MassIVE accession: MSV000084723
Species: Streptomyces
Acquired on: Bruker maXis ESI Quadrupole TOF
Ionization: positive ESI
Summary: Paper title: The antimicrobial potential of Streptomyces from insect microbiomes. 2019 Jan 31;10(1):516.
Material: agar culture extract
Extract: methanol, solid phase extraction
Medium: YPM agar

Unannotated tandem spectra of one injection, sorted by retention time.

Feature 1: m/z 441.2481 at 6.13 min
441.2474 : 7; 285.1521 : 5; 284.1461 : 24; 283.1441 : 100

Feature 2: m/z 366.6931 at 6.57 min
300.1832 : 6; 299.1824 : 21; 285.1579 : 7; 284.1551 : 50; 282.1573 : 5; 273.2039 : 5; 271.1638 : 4; 270.1321 : 17; 269.1288 : 100; 265.1285 : 3; 254.1603 : 5; 240.1366 : 3; 238.1380 : 4; 237.1351 : 29; 223.1237 : 4; 195.1142 : 11; 194.1290 : 4; 183.0904 : 10; 167.0826 : 14

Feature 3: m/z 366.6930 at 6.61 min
300.1851 : 5; 299.1823 : 29; 285.1561 : 5; 284.1547 : 65; 282.1560 : 5; 273.2026 : 3; 270.1314 : 19; 269.1284 : 100; 265.1284 : 4; 237.1350 : 33; 195.1143 : 12; 194.1294 : 3; 183.0886 : 3; 167.0835 : 13

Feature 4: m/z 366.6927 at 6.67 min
300.1850 : 4; 299.1826 : 18; 285.1555 : 5; 284.1548 : 61; 282.1558 : 4; 273.2040 : 5; 270.1324 : 21; 269.1287 : 100; 265.1293 : 7; 256.1760 : 3; 254.1606 : 3; 241.1322 : 4; 237.1346 : 24; 223.1234 : 3; 195.1137 : 6; 183.0891 : 5; 167.0826 : 12

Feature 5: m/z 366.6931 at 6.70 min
300.1849 : 5; 299.1823 : 31; 285.1565 : 8; 284.1550 : 41; 282.1591 : 10; 270.1318 : 17; 269.1291 : 100; 238.1385 : 7; 237.1346 : 23; 223.1234 : 5; 195.1154 : 9; 184.0942 : 5; 183.0877 : 5; 167.0832 : 9

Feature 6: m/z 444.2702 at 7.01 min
444.2715 : 100

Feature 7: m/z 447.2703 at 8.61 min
447.2723 : 24; 430.2638 : 36; 429.2615 : 100; 411.2471 : 5

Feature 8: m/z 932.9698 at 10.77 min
932.9725 : 100; 924.4725 : 4; 923.9657 : 5; 919.9762 : 7; 919.4727 : 10; 918.9752 : 11; 906.4407 : 6; 905.4384 : 6; 904.4329 : 15; 883.4398 : 5; 877.4332 : 8; 876.9346 : 7; 876.4313 : 13; 868.4249 : 8; 867.9276 : 12; 867.4227 : 18; 863.4468 : 7; 862.4440 : 16; 853.9279 : 5; 853.4264 : 5; 226.9512 : 5; 200.9531 : 5

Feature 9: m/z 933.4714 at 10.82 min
933.4749 : 100; 919.9743 : 7; 919.4783 : 12; 918.9749 : 11; 906.4394 : 5; 905.4355 : 9; 904.4330 : 16; 884.4417 : 4; 883.4440 : 5; 882.9524 : 4; 877.9312 : 5; 877.4341 : 8; 876.9315 : 6; 876.4304 : 14; 868.4282 : 11; 867.9269 : 14; 867.4254 : 13; 863.4480 : 9; 862.4434 : 13; 853.9304 : 3; 853.4263 : 6; 851.9463 : 4

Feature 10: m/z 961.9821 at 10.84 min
961.9849 : 100; 949.0001 : 6; 948.4839 : 11; 947.9866 : 17; 947.4855 : 13; 939.9844 : 8; 906.4492 : 7; 905.9456 : 6; 905.4460 : 10; 904.9398 : 15; 897.4375 : 8; 896.9393 : 18; 896.4361 : 25; 895.9359 : 23; 883.4412 : 6; 882.9385 : 8; 882.4450 : 7; 881.9382 : 8; 879.9512 : 8; 863.4407 : 6; 862.4440 : 13; 825.3914 : 6

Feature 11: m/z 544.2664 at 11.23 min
544.2662 : 100; 200.9529 : 4

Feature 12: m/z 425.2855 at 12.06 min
425.3563 : 5; 425.2870 : 100
